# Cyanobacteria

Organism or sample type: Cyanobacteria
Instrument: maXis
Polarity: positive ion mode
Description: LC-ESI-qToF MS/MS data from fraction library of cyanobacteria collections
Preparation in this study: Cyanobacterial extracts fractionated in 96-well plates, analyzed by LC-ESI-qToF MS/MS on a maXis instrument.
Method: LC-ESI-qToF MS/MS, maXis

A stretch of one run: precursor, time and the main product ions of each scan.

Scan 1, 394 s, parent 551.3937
105.0685  285
171.0989  246
197.1371  301
199.0950  301
215.0890  234
218.0761  296
284.2323  268
301.2444  335
303.1539  279
311.2036  290
313.2183  285
319.2413  251
331.1774  290
333.2478  352
343.2722  240
359.2226  268
367.1219  329
380.2120  246
385.8671  285
435.2137  240
437.3294  268
441.0954  251
443.1792  262
453.9433  268
455.5007  274
465.2485  274
479.3294  318
489.3056  268
508.9691  246
527.5013  240
527.9996  274
528.9832  318
536.2533  324
547.5704  251
548.3996  290
549.2974  999

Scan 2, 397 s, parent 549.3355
123.1177  304
127.0391  344
157.1465  344
163.1144  351
177.1090  278
200.0874  397
248.9961  284
249.1406  298
270.1163  324
288.1643  271
303.2161  291
305.1250  271
318.1789  311
333.2024  999
334.2037  470
336.1821  443
338.1809  284
387.1892  271
399.2204  278
414.1243  291
457.2094  291
467.3324  291
478.2928  278
486.3079  284
499.2910  304
506.3324  278
509.9947  602
527.0350  304
527.9941  430
528.9959  271
529.3776  298
537.0090  304
540.8527  344
542.2003  318
546.3888  404
547.3099  271

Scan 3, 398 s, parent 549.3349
147.1140  269
147.9963  269
195.0638  338
195.0961  344
247.2095  427
265.2036  255
275.1980  351
285.1825  344
291.9330  248
298.1094  289
315.1946  282
333.2007  999
337.2776  338
399.2444  310
408.7599  276
420.3557  262
433.0699  255
434.1225  372
450.2324  358
452.7271  331
465.1969  296
465.3300  262
466.2491  282
474.7395  324
481.2438  255
490.2783  296
512.2966  269
519.0057  310
528.9830  282
530.3754  262
535.3135  269
542.7520  358
543.1785  338
545.9742  276
546.4067  413
547.3920  475

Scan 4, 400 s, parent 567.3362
165.0517  118
180.1089  141
185.0998  129
199.0977  167
240.1056  126
262.1370  138
267.1581  118
302.9390  132
331.1466  123
337.2155  118
340.2113  129
378.0149  123
385.2299  129
394.2104  184
407.2300  241
411.0321  158
421.2408  408
445.8054  118
450.2703  138
465.2376  141
479.2513  310
480.2436  152
494.2645  387
495.2822  238
496.2809  126
507.1387  118
507.2791  132
508.2687  132
522.3354  118
530.5173  118
536.9952  135
538.2527  126
543.4011  121
565.2488  273
565.3698  999
565.8248  181

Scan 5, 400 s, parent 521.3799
132.0536  599
142.0580  749
156.0757  716
157.9783  799
171.0598  999
177.1169  866
193.0401  633
199.0977  650
201.0061  716
202.0570  832
204.0618  666
217.1063  766
218.1084  733
223.0707  599
243.1179  782
245.0459  666
249.1500  866
357.1660  633
369.0804  683
385.1842  683
421.2088  650
431.8036  683
454.1721  633
455.2669  716
477.7751  849
485.2771  766
493.3989  650
498.4820  733
498.9931  699
504.4132  666
511.3060  650
518.3668  716
519.1747  733
519.3297  766
519.3844  683
519.8369  916

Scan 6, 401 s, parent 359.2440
190.0847  631
194.0561  911
225.0485  649
274.9520  859
294.0652  701
316.2224  613
317.7175  806
340.9530  719
341.2066  754
356.3239  613
357.1404  649
357.1922  684
357.7076  999

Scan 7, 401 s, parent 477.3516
125.0240  529
127.0365  529
132.0901  529
140.0660  517
154.0684  529
156.0756  458
169.1158  458
173.0836  870
186.0920  494
201.0737  646
209.0985  611
211.1406  599
225.1321  646
232.1157  494
247.1325  588
254.0448  529
267.1482  588
270.9706  635
271.1933  447
272.1511  470
275.2194  458
279.1553  447
303.1606  552
318.2320  552
329.2490  588
365.0959  494
365.1644  964
377.1833  494
433.1856  482
438.1950  999
442.2451  494
456.2056  505
457.2135  482
474.4184  541
475.2943  529
475.3756  470

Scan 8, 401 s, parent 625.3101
123.1155  425
215.1442  480
226.9512  448
238.2189  323
276.0883  354
289.1805  323
305.1666  323
306.2104  393
331.1257  417
345.2362  354
347.1690  370
356.8989  323
440.3263  464
442.1907  362
449.2157  378
462.2098  464
479.2139  417
493.1821  527
496.1963  330
506.2113  346
524.2334  440
536.2443  330
537.2164  354
538.2198  409
539.2174  338
541.2830  354
542.9324  338
548.2461  378
551.2260  999
552.2348  551
553.2358  661
562.8983  354
563.2233  527
564.2282  723
583.2473  354
594.2405  330

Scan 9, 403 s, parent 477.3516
60.0060  500
98.0346  478
120.0785  680
123.0250  999
127.0413  446
128.0639  521
140.0561  553
142.0627  754
146.0658  553
156.0764  468
166.0759  468
186.0890  500
211.1263  595
215.0839  563
231.0860  563
238.1115  457
251.0066  542
253.0431  892
255.0489  468
266.0742  638
284.0912  478
316.0950  500
320.1626  521
337.1597  882
339.2538  595
355.6556  489
371.1898  500
383.1508  468
386.6763  553
391.2092  553
397.1712  584
416.1839  542
474.3880  691
474.7695  489
475.2875  606
475.5026  638

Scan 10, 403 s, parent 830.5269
230.1461  776
325.1562  552
338.1771  670
359.2034  579
367.1369  565
383.1586  539
429.1650  591
443.2835  644
454.2440  539
527.3363  710
530.1688  579
533.2983  710
566.2223  618
590.2042  552
619.4638  591
633.3164  710
636.4332  986
646.3338  933
647.3942  631
693.3679  684
707.3235  644
708.3521  789
708.4407  579
709.2383  999
712.3604  618
725.3415  552
730.3648  539
731.3968  723
731.5180  565
734.3863  539
735.2234  565
737.3316  579
744.5413  591
787.0564  539
827.2755  657
828.3675  631

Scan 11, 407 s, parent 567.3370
158.9601  52
166.0911  50
173.1376  47
217.1393  54
226.9515  47
235.1114  47
255.0995  53
257.9937  47
273.1432  48
280.1235  64
283.2630  54
316.1655  58
333.2254  59
334.1233  48
370.6720  53
386.1948  63
407.2180  65
421.2331  132
451.2161  59
455.8822  50
465.2263  77
465.2692  50
479.2442  202
482.7722  48
494.2683  147
495.3141  59
530.2371  59
531.8054  53
536.2431  62
537.0084  63
538.2773  50
545.4899  54
564.4280  55
565.2559  54
565.3684  999
565.4469  54

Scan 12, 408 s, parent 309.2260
93.0667  255
123.1153  262
133.1028  255
135.0036  289
137.1299  572
149.0218  269
151.1110  248
165.1230  303
173.1317  393
190.0022  365
191.1422  283
192.9541  296
197.1619  283
200.7858  317
205.1574  296
208.8796  283
209.1069  283
221.1427  241
222.1233  289
224.1029  317
225.1737  303
230.0795  289
247.1715  276
247.2482  427
248.1549  358
263.2328  276
265.2485  365
266.1275  262
270.3089  262
275.0837  255
307.1848  276
307.2238  214
307.2631  999

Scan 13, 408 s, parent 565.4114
157.0665  567
183.0556  500
226.9525  526
231.1523  608
247.0746  473
254.0041  580
281.2436  486
295.0998  486
303.1498  540
315.1082  540
317.2242  567
336.1049  486
337.1491  526
359.1162  635
362.9330  486
402.3631  675
414.2735  621
420.2326  500
421.2468  999
423.2445  594
431.9269  486
435.2638  526
451.2160  500
470.2357  526
479.2449  526
480.2437  580
486.8646  526
494.2750  918
529.4673  580
545.2341  662
557.9980  553
562.2321  769
562.3170  904
563.3715  540
563.4114  823
563.5210  621

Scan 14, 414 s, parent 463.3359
111.1152  475
134.1056  682
135.0013  475
151.0571  634
151.0767  451
197.1171  536
211.2099  621
237.2092  512
247.0995  439
250.1242  487
267.1510  451
270.9799  585
276.9350  524
278.2812  451
279.2181  500
281.2602  573
304.2386  475
311.0168  487
316.1946  645
359.2179  487
374.7518  658
376.9625  463
380.1722  500
393.2738  475
397.1666  999
402.2073  500
411.3299  658
413.3423  548
418.1464  487
420.9262  524
433.2388  621
439.4659  439
446.3186  475
456.7916  743
461.3026  901
461.4137  463

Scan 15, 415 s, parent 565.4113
109.1022  397
123.1219  319
129.0497  265
162.0915  313
171.1167  259
205.0804  271
209.1471  265
218.1256  259
225.1109  295
231.0856  253
256.8217  253
259.2063  265
262.1236  379
318.2052  277
327.2331  277
350.2789  247
383.1113  283
383.3336  999
384.3310  337
385.3503  277
419.1725  313
432.2746  295
465.2478  505
480.2567  277
480.4966  325
491.3491  283
496.3551  271
497.4286  277
516.3753  277
518.9062  247
529.3985  283
549.3214  283
562.3357  259
562.4348  301
563.3271  343
563.3623  283

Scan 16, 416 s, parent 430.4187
91.0524  183
121.0660  244
149.0218  215
149.0922  211
226.9465  171
233.1883  301
241.0990  154
250.2155  150
253.9247  211
257.8944  158
271.1536  211
271.1898  191
272.1507  158
275.1199  231
276.9549  154
292.1432  231
293.1362  398
294.1262  162
299.1163  175
309.1875  195
311.2941  999
312.2981  305
313.3056  191
327.0567  175
332.9455  183
333.1660  199
334.1667  361
351.3188  154
362.9236  167
373.1625  187
373.2394  179
383.4424  256
411.3102  463
414.2969  154
415.2500  179
423.2362  244

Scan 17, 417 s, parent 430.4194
111.0376  305
112.0486  250
125.0550  225
135.1169  225
142.0554  240
165.0899  215
173.0747  210
177.1617  195
215.1761  200
227.1758  210
271.1518  579
272.1558  355
273.1497  205
280.1201  220
292.1297  220
292.9602  210
293.1169  220
293.1434  330
297.8340  295
299.1474  270
306.2483  230
311.2555  220
311.2944  999
312.3036  205
313.2881  230
324.8688  205
334.1777  205
341.1400  205
351.1883  205
360.2333  205
382.2744  405
383.2711  235
384.1560  225
386.2924  260
395.3683  200
401.2063  210

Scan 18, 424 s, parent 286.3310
111.1165  313
127.1510  361
129.1311  277
140.1100  307
146.1209  223
157.9680  211
164.9875  271
189.0843  277
199.8815  235
200.8336  259
216.0847  355
220.9413  313
227.0228  217
233.0926  265
240.8796  283
241.2380  283
243.2357  259
248.2488  295
253.1832  235
258.2492  211
268.3013  331
269.2987  211
284.2935  662
284.3288  999

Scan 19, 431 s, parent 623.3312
152.0493  65
157.1288  78
198.0934  69
295.1920  75
457.2469  74
459.2405  69
460.2219  74
463.2194  75
487.2428  114
488.2222  92
490.3174  86
501.2333  77
502.2415  66
503.2018  66
514.2477  66
515.2404  102
517.2720  120
518.2744  123
533.2463  81
534.2307  65
534.2665  78
535.2565  74
546.2182  108
546.2697  96
549.2541  90
550.2173  75
557.6642  72
561.2477  999
562.2539  452
563.2607  255
564.2657  154
573.2531  176
574.2585  90
575.2686  71
605.2939  81
619.4332  69

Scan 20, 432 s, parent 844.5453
156.9518  173
268.0940  226
287.1580  142
353.1425  192
452.2151  405
453.2152  427
470.2208  209
538.2481  209
539.2404  204
553.2905  201
562.2886  161
581.3271  144
583.3186  147
623.3099  153
652.3751  142
660.3602  999
661.3655  246
662.3737  161
665.3462  263
666.3486  190
683.4068  150
699.4075  212
706.3766  303
707.3856  173
722.3720  628
723.3716  507
727.4050  758
728.4045  422
745.4114  589
746.4158  575
747.4319  252
785.4260  156
800.4944  147
807.9832  173
841.4644  198
841.5169  173

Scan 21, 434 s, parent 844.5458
135.0845  205
189.0487  194
226.9490  294
247.1276  198
263.1653  201
332.1653  198
354.1494  321
398.2580  183
407.2315  198
431.2464  212
452.2169  872
453.2150  253
470.2245  477
538.2413  242
539.2596  309
552.2699  432
565.3504  190
607.2945  186
623.2990  280
651.3130  261
660.3651  999
661.3611  585
662.3616  231
685.4666  246
706.3728  541
722.3668  574
727.3999  630
728.4033  242
729.4082  194
745.4128  350
746.4144  186
807.9885  224
808.8883  231
815.3135  224
823.5036  514
825.5026  194

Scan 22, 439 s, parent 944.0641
129.0046  571
131.0468  597
134.0941  506
175.1543  584
226.9477  649
244.1709  623
253.0946  532
289.1781  506
313.2705  623
319.2335  791
332.1473  688
333.2434  493
379.9435  765
387.2160  532
484.1722  636
517.2938  519
561.2086  571
596.2136  532
622.5327  584
650.2928  519
709.4148  506
721.3318  700
762.8474  610
779.4699  623
784.4392  532
839.3248  545
844.3654  571
850.4537  532
870.7928  506
882.8195  623
898.9896  558
904.9579  519
919.3522  532
939.9329  753
940.5530  558
941.5731  999

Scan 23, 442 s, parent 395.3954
91.0523  224
109.0627  224
133.1027  439
134.1055  229
135.1211  273
143.0865  312
145.0976  453
147.1108  210
159.1161  302
173.1295  234
182.9532  263
185.1345  224
199.1450  239
205.2057  253
207.2089  219
220.2171  224
221.1602  210
227.1816  258
233.2322  214
236.1039  214
245.2198  214
258.1947  258
264.1765  258
268.1699  214
271.9733  224
275.2729  219
282.2387  229
289.1305  210
289.2889  214
294.9628  234
311.1710  258
328.3318  210
356.1654  302
367.3191  214
393.2122  999
393.3446  214

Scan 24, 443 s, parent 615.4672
103.0403  562
133.1027  574
173.0745  512
187.0211  462
203.0573  787
226.9657  500
230.8889  512
255.1532  450
271.1633  524
276.2068  500
279.1182  649
292.2043  562
300.1082  474
311.0025  500
311.2517  537
317.1424  462
335.0474  487
335.8967  562
339.2568  500
345.2058  450
361.2331  524
397.1664  500
419.2130  437
440.6553  512
444.3013  549
453.2384  512
501.2882  624
505.2122  450
552.9042  574
595.3873  999
600.4430  574
613.3115  450
613.3494  587

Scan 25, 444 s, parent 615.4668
134.9966  799
137.0692  583
154.0779  749
203.0465  500
209.0779  766
217.1127  732
244.1366  716
282.1084  600
285.9249  716
286.1235  699
289.1068  583
340.2142  749
343.2233  799
372.1789  666
379.2608  682
381.9979  766
390.2643  916
403.1815  783
455.2361  616
469.3080  666
482.2646  916
484.2726  882
487.2334  516
489.1898  816
503.1435  633
541.2192  649
549.0786  682
550.3757  600
566.6569  783
571.1898  716
598.2751  616
612.4396  699
612.7548  616
613.3245  999

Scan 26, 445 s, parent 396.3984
95.0814  182
117.0684  182
119.0858  212
129.0678  216
133.1041  246
145.1003  999
157.1031  466
159.1148  936
161.1326  203
163.1471  233
165.1613  224
173.0824  216
173.1348  191
175.1516  178
177.1615  178
184.1205  220
187.1474  182
193.0783  186
213.1598  199
215.1759  174
221.2283  195
237.1110  178
241.1947  445
255.2092  339
256.2129  186
261.2865  203
267.1769  182
268.1732  169
271.0781  178
289.2946  186
319.0484  267
335.2224  169
352.3339  174
373.6815  178
393.2105  199
394.2174  186

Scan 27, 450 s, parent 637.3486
272.0555  78
344.2196  69
382.1926  77
384.2534  105
391.2914  999
392.2917  110
400.1028  85
408.1236  94
413.2665  134
436.2845  104
452.3114  72
460.2213  77
466.2266  70
470.1881  72
473.2380  112
474.2446  158
488.2486  85
494.2338  72
517.2708  145
522.7302  80
533.2402  110
533.2749  94
547.2680  137
549.2468  129
561.2496  890
562.2571  334
563.2641  324
564.2670  246
565.2652  97
573.2433  81
576.2303  83
585.3258  85
591.3267  73
599.4004  72
603.4461  72
625.2615  89

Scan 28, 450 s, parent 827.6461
113.0598  59
169.0638  54
189.9939  48
214.0332  43
252.0225  52
259.0718  42
272.0654  44
273.1832  72
317.0753  47
320.1621  47
391.1968  46
391.2931  999
392.2964  316
393.0963  41
393.2985  76
419.0788  39
439.2281  44
444.2345  41
453.2811  38
459.2819  164
459.3413  47
460.2838  65
461.2825  55
465.3161  41
507.4022  41
513.3726  38
531.2546  48
595.2517  47
619.7899  40
641.3970  39
733.4182  44
759.5990  53
768.4473  45
781.5546  47
825.5424  63
825.9567  126

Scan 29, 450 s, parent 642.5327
150.0195  47
152.0297  45
165.0668  45
173.1689  47
213.1520  42
270.3056  56
271.0793  75
277.1702  73
285.2411  64
303.1186  46
306.1856  51
319.2226  51
321.1741  43
361.1743  45
391.2919  999
392.2995  258
393.3004  78
395.3128  46
401.1225  43
409.6809  44
436.2720  62
439.1989  51
447.2503  47
449.1807  49
495.2164  48
523.2276  76
552.2651  44
552.4321  48
557.3541  49
602.3613  46
602.5519  56
639.3130  105
639.4132  144
640.2781  51
640.3405  67
640.4122  90

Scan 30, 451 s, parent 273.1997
97.1027  149
111.1131  101
112.1222  91
124.1353  128
137.1306  143
138.1393  116
144.9421  103
155.1048  123
158.9611  113
159.1382  103
160.1364  101
161.1276  138
174.1601  118
199.1479  164
211.2060  234
212.2076  398
213.2042  93
229.0301  111
229.2137  629
230.2192  999
230.2621  121
231.0826  121
231.1098  98
231.2239  91
240.1698  113
247.2228  146
248.0106  111
248.2277  171
249.2312  194
253.2002  141
259.1390  96
266.1793  118
270.1583  93
271.0731  83
271.1405  141
271.2092  93

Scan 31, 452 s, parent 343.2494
115.0319  177
132.0991  321
133.1073  169
143.0247  190
161.1352  202
180.0658  173
231.2037  164
237.0805  240
254.1118  202
267.1575  185
273.1779  999
274.1762  177
297.3026  152
301.1435  164
319.1516  202
319.2370  223
324.2915  173
341.2021  156
341.2730  240

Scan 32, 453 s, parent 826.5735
166.0782  161
187.0321  142
189.1308  136
204.1069  145
225.1019  151
230.9496  132
235.1388  132
311.2555  142
383.2009  154
391.2917  262
393.2935  176
395.3998  186
450.2821  139
455.2703  136
461.2855  139
477.1089  145
482.7675  173
497.3113  173
515.2650  999
516.2713  331
569.3320  170
591.4223  142
596.0555  151
596.3786  154
602.3337  151
630.3278  640
631.3326  183
632.3273  189
661.3002  142
669.3074  148
702.2403  142
716.3058  148
723.4283  170
820.3044  148
823.5397  230
823.9962  158

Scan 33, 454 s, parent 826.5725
177.1616  184
266.2054  176
295.1920  217
301.0986  213
332.2053  196
335.1580  258
346.1940  176
350.2082  356
358.8862  172
366.1736  315
389.0940  176
390.2174  237
406.2082  176
428.1427  209
438.3086  176
439.1198  176
455.2448  192
463.2879  180
469.2808  184
476.6830  192
493.2805  295
497.3063  307
499.3345  184
515.2662  999
515.3810  176
516.2680  336
567.2068  205
612.2873  176
630.3280  692
631.3370  283
678.2126  192
705.6300  180
784.4949  217
822.5118  274
824.5126  233
824.5636  221

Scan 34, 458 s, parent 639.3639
188.1059  194
203.1868  216
227.9532  280
271.1732  179
289.1678  183
298.0708  205
363.1852  175
413.2086  172
443.0858  190
465.2229  746
493.2714  175
502.7552  190
518.2308  179
522.3101  328
523.2396  175
529.2133  265
538.4244  172
544.2537  198
545.2231  172
547.2770  186
555.2004  444
556.2034  194
565.2773  190
566.2810  391
567.2867  406
573.2114  242
593.3009  265
595.3259  604
596.3260  321
597.3282  239
608.2362  179
619.2582  261
622.5521  205
637.2660  999
637.3511  283
637.3882  250

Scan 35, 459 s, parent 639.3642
218.0049  309
267.1963  309
283.2559  303
285.2373  446
291.0318  303
292.3097  297
314.1866  291
333.1337  309
421.2335  422
438.3481  476
448.2544  309
451.7440  309
465.2260  630
466.2422  321
477.2301  309
479.2414  333
492.2533  321
494.2377  404
505.2300  422
523.3055  375
535.3142  357
549.2905  297
560.2843  321
562.3069  375
566.2844  934
567.2903  636
568.2996  493
575.1630  303
579.3226  428
593.3127  398
595.3301  993
596.3336  785
604.8885  303
636.4016  434
637.2662  999
637.3201  434

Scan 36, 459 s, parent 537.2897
109.0959  253
145.9236  288
173.0823  264
183.0608  305
190.0870  235
249.0802  364
265.9584  388
275.2101  311
277.1799  247
303.2345  411
319.1087  241
321.2380  253
330.9149  264
336.9332  370
347.1681  258
363.2153  253
421.1988  376
422.2088  399
436.2267  247
449.1949  441
449.2477  241
450.1998  253
450.8646  247
473.9882  276
478.2174  276
482.2242  241
498.4855  311
503.7505  323
507.5183  258
508.2762  300
509.2484  999
510.2539  347
530.8229  264
534.4052  253
535.2352  347
535.3271  341

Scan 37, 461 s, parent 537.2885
135.1168  307
141.1649  307
144.0785  261
163.9513  231
198.1017  261
270.9798  451
275.2683  251
290.2584  225
318.1461  256
387.1609  271
408.2409  251
409.2365  225
418.2316  261
422.2131  225
435.2115  282
436.2154  353
437.2254  410
438.2788  241
444.2007  251
450.1961  384
463.2047  363
465.9385  282
481.2502  307
493.2253  287
494.2246  533
504.3092  246
508.2046  363
509.2505  999
510.2573  804
514.7348  231
516.8273  297
519.7358  256
527.2850  256
534.3299  236
535.2289  236
535.4041  282

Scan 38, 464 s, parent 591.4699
149.1310  44
155.0848  52
162.9437  41
168.9317  50
177.1588  48
178.1189  50
185.1317  56
191.1832  46
220.9382  59
241.2007  41
288.2377  41
301.2502  41
310.1677  63
319.1548  40
334.2245  38
337.2693  43
346.1973  38
359.1987  46
379.3264  38
397.1741  38
411.3613  999
412.3651  252
413.3658  76
425.3262  38
429.3719  112
435.2205  46
437.2863  54
499.8276  40
513.3855  55
527.2344  48
543.3901  42
559.2390  41
570.3765  39
580.2617  39
585.8115  53
589.2632  39

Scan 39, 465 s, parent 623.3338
461.2303  22
473.1946  32
473.2261  25
487.2021  28
487.2487  25
490.2324  27
505.2585  36
515.2385  27
517.2592  109
518.2609  64
519.2438  22
533.2568  86
534.2615  35
535.2625  40
543.2349  39
546.2617  41
547.2673  29
549.2476  47
552.2634  24
561.2483  999
562.2509  494
563.2574  170
564.2586  29
573.2465  38
574.2567  29

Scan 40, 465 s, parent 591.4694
105.0680  27
109.1021  26
129.0675  23
133.0932  22
145.0401  21
151.1001  27
157.1036  26
158.1102  21
175.1460  25
201.1662  21
203.0388  23
229.1621  22
232.1239  21
234.1322  22
244.1765  25
245.1882  22
250.0512  28
266.2469  23
271.2054  34
273.2608  21
278.2174  21
279.2374  23
327.1207  25
345.2755  22
351.2992  22
410.8891  24
411.3600  999
412.3645  312
413.3681  60
429.3708  106
430.3761  72
443.1142  21
453.2121  25
493.1227  22
501.7240  23
589.4225  26
